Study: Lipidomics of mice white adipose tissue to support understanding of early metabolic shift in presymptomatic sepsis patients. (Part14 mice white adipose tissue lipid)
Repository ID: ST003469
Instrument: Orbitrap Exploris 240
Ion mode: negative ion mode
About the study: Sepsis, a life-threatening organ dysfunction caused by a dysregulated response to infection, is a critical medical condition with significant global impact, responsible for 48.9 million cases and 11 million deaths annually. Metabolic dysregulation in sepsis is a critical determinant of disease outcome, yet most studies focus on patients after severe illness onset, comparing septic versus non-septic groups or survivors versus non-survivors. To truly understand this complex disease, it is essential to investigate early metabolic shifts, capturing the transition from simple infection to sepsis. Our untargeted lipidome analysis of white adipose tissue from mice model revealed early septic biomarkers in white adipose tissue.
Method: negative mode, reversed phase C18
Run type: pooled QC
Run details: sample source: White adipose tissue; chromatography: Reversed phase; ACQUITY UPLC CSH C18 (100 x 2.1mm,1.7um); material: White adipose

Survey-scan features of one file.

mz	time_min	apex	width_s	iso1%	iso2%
1063.230	8.02	3.8e5	4	-	-
939.162	8.04	1.4e6	6	86	-
1043.179	8.04	1.2e6	9	-	-
1000.127	8.04	4.6e5	4	-	-
875.143	8.04	4.4e5	4	-	-
1056.043	8.04	4.2e5	3	-	-
1065.217	8.04	4.2e5	5	-	-
1044.176	8.05	1.3e6	7	91	66
967.174	8.05	9.1e5	8	64	79
1027.157	8.05	8.2e5	8	74	35
1057.041	8.05	5.6e5	4	-	-
440.888	8.05	5.1e5	7	-	-
983.226	8.05	3.9e5	3	-	-
957.120	8.06	1.6e6	9	47	-
715.511	8.06	5.8e5	5	-	-
1030.093	8.07	3.7e6	14	-	-
1019.221	8.07	2.0e6	10	93	-
203.082	8.07	1.1e6	13	-	-
952.071	8.07	1.0e6	5	-	-
1006.152	8.07	8.5e5	12	-	-
1066.069	8.07	7.2e5	11	94	-
746.512	8.07	7.0e5	9	-	-
1047.172	8.07	6.4e5	8	-	-
1086.129	8.07	5.8e5	7	-	-
1085.128	8.07	4.1e5	10	-	-
1103.138	8.07	4.1e5	7	-	-
976.233	8.08	1.2e6	7	-	-
995.124	8.08	9.4e5	10	90	-
655.158	8.08	8.4e5	9	-	-
982.226	8.08	7.6e5	6	-	-
315.057	8.08	7.1e5	9	-	-
985.213	8.08	6.5e5	8	-	-
595.099	8.08	5.1e5	7	-	-
288.937	8.08	4.9e5	5	-	-
238.561	8.08	4.3e5	7	-	-
952.362	8.09	3.2e6	8	88	49
952.107	8.09	3.1e6	8	-	-
299.043	8.09	3.1e6	7	23	-
317.072	8.09	1.4e6	7	-	-
953.396	8.09	1.0e6	5	-	-
998.123	8.09	9.1e5	6	-	-
237.813	8.09	8.9e5	8	-	-
238.063	8.09	8.7e5	8	-	-
986.213	8.09	8.0e5	9	73	-
1090.105	8.09	7.8e5	12	94	88
1071.066	8.09	7.7e5	5	64	-
597.081	8.09	6.4e5	5	-	-
238.055	8.09	5.1e5	8	-	-
1147.093	8.09	4.9e5	9	-	-
952.133	8.10	2.7e6	7	-	-
729.178	8.10	1.6e6	11	70	70
863.163	8.10	1.5e6	16	72	63
937.182	8.10	1.4e6	7	-	-
509.119	8.10	1.4e6	8	38	-
1068.066	8.10	1.1e6	9	101	-
238.312	8.10	7.6e5	8	-	-
201.071	8.10	6.8e5	12	-	-
952.037	8.10	6.3e5	5	-	-
243.053	8.10	5.7e5	7	-	-
238.304	8.10	5.3e5	6	-	-
836.582	8.10	3.9e5	6	-	-
1031.094	8.11	3.7e6	12	-	-
741.160	8.11	3.2e6	8	67	-
939.177	8.11	1.4e6	5	-	-
203.074	8.11	1.2e6	12	-	-
787.165	8.11	7.7e5	8	-	-
1087.127	8.11	7.0e5	9	-	-
759.169	8.11	5.7e5	5	69	-
227.496	8.11	4.6e5	12	-	-
1072.178	8.11	4.5e5	8	-	-
972.221	8.12	1.7e6	8	40	-
938.182	8.12	1.5e6	7	-	-
1036.088	8.12	1.3e6	12	45	-
1005.152	8.12	1.1e6	12	-	-
997.123	8.12	9.3e5	12	-	-
227.492	8.12	6.3e5	7	-	-
203.087	8.13	3.2e6	14	-	-
1064.226	8.13	4.6e5	8	-	-
519.104	8.14	4.6e5	8	-	-
877.212	8.15	1.5e6	18	72	-
805.196	8.15	9.3e5	14	-	-
311.169	8.15	5.3e5	34	-	-
760.548	8.17	1.0e6	11	63	-
870.545	8.17	6.0e5	9	-	-
861.182	8.18	1.2e6	9	-	-
820.173	8.18	1.1e6	8	-	-
902.179	8.18	6.6e5	5	-	-
672.101	8.20	1.5e6	7	-	-
595.124	8.20	6.5e5	21	49	-
745.067	8.21	1.4e6	8	-	-
811.128	8.21	1.4e6	8	71	69
673.097	8.21	1.2e6	6	56	-
859.184	8.21	9.9e5	12	-	-
821.177	8.21	5.3e5	7	-	-
743.051	8.22	3.2e6	9	67	58
901.178	8.22	1.1e6	9	-	-
862.183	8.22	7.4e5	8	-	-
795.141	8.22	7.0e5	7	-	-
657.086	8.22	4.0e5	4	-	-
671.098	8.23	2.4e6	8	-	-
865.593	8.23	4.7e5	7	-	-
713.145	8.24	7.2e5	16	-	-
930.113	8.24	6.0e5	7	-	-
982.090	8.24	3.8e5	8	-	-
921.085	8.25	4.2e5	6	-	-
661.110	8.25	3.9e5	5	-	-
860.184	8.26	7.7e5	9	-	-
900.181	8.27	1.0e6	10	-	-
1057.042	8.27	9.0e5	8	-	-
892.172	8.27	5.6e5	11	-	-
796.597	8.27	4.0e5	4	-	-
1145.092	8.28	8.1e5	9	100	-
920.082	8.28	4.9e5	7	-	-
962.050	8.28	4.6e5	7	-	-
854.589	8.28	4.6e5	6	-	-
1163.106	8.28	4.1e5	8	-	-
791.563	8.29	1.2e6	10	-	-
958.052	8.29	7.6e5	6	70	89
1056.045	8.29	7.6e5	10	-	-
879.194	8.31	3.4e6	9	81	69
874.161	8.31	2.7e6	14	-	-
876.156	8.31	7.7e5	12	-	-
952.181	8.31	7.3e5	7	-	-
883.193	8.31	7.2e5	8	-	-
1103.052	8.31	6.4e5	7	72	-
852.574	8.31	6.2e5	10	57	-
1101.050	8.31	5.8e5	8	100	-
1164.107	8.31	5.4e5	6	77	-
830.583	8.31	3.9e5	13	-	-
1055.043	8.32	6.2e5	8	-	-
1058.043	8.32	5.2e5	8	56	-
810.566	8.33	1.2e6	10	53	-
970.084	8.33	4.4e5	8	-	-
875.158	8.34	1.3e6	16	-	-
790.561	8.35	2.1e6	11	-	-
595.098	8.35	1.4e6	8	58	42
793.170	8.35	9.8e5	6	-	-
795.167	8.35	9.4e5	8	63	41
758.191	8.35	8.5e5	6	61	27
878.123	8.35	8.1e5	12	73	51
1131.133	8.35	6.9e5	8	103	102
892.085	8.36	1.9e6	8	73	84
445.084	8.36	8.4e5	8	45	27
757.191	8.36	8.4e5	8	-	-
877.119	8.36	8.2e5	14	-	-
820.189	8.36	6.3e5	8	-	-
722.513	8.36	5.5e5	9	44	-
882.056	8.36	4.9e5	8	75	-
822.187	8.36	3.7e5	7	76	30
1026.195	8.36	3.4e5	14	-	-
1085.128	8.37	1.5e6	9	105	103
794.170	8.37	8.4e5	7	-	-
967.174	8.37	6.3e5	15	96	78
884.053	8.37	6.1e5	8	62	53
876.469	8.37	5.1e5	8	46	-
1055.154	8.37	4.3e5	10	59	-
1046.113	8.37	4.0e5	21	48	-
1103.136	8.37	3.4e5	12	-	-
902.113	8.38	1.6e6	8	64	59
814.500	8.38	7.3e5	9	53	16
1090.115	8.38	4.3e5	12	67	-
937.181	8.39	3.3e6	8	86	78
1005.164	8.39	4.5e5	8	87	-
1008.149	8.42	1.2e6	10	89	51
803.105	8.42	1.2e6	10	73	60
995.071	8.42	8.6e5	10	52	33
958.150	8.42	4.4e5	7	56	26
957.152	8.42	4.1e5	6	-	-
929.132	8.43	1.4e6	8	81	105
992.072	8.45	1.8e6	8	87	78
956.151	8.45	4.1e5	6	-	-
1007.148	8.46	1.4e6	10	-	-
984.042	8.46	1.3e6	8	58	40
963.123	8.46	6.8e5	8	85	82
982.043	8.47	1.2e6	8	84	-
966.109	8.47	4.4e5	24	68	-
817.157	8.48	2.1e6	14	79	69
727.108	8.48	1.3e6	12	62	51
933.125	8.48	8.1e5	6	-	-
954.051	8.48	5.4e5	14	-	-
962.080	8.48	4.1e5	10	-	-
1068.066	8.48	3.5e5	41	73	75
952.052	8.51	5.6e5	15	78	-
803.197	8.52	1.1e6	33	80	-
806.194	8.54	3.6e5	23	54	-
762.565	8.54	3.4e5	22	52	-
1052.040	8.55	6.9e5	10	84	82
1042.015	8.55	4.7e5	16	103	-
808.511	8.55	4.5e5	9	51	14
953.122	8.57	3.7e6	8	91	82
1118.009	8.57	7.6e5	15	86	54
1116.012	8.57	6.7e5	10	-	-
1044.011	8.57	6.1e5	15	68	44
937.111	8.57	5.1e5	8	60	28
1023.091	8.57	3.9e5	16	-	-
881.197	8.57	3.7e5	8	49	-
981.115	8.57	3.4e5	20	88	77
855.132	8.57	3.4e5	16	62	44
1097.086	8.58	8.6e5	9	96	92
812.543	8.59	4.3e5	10	44	-
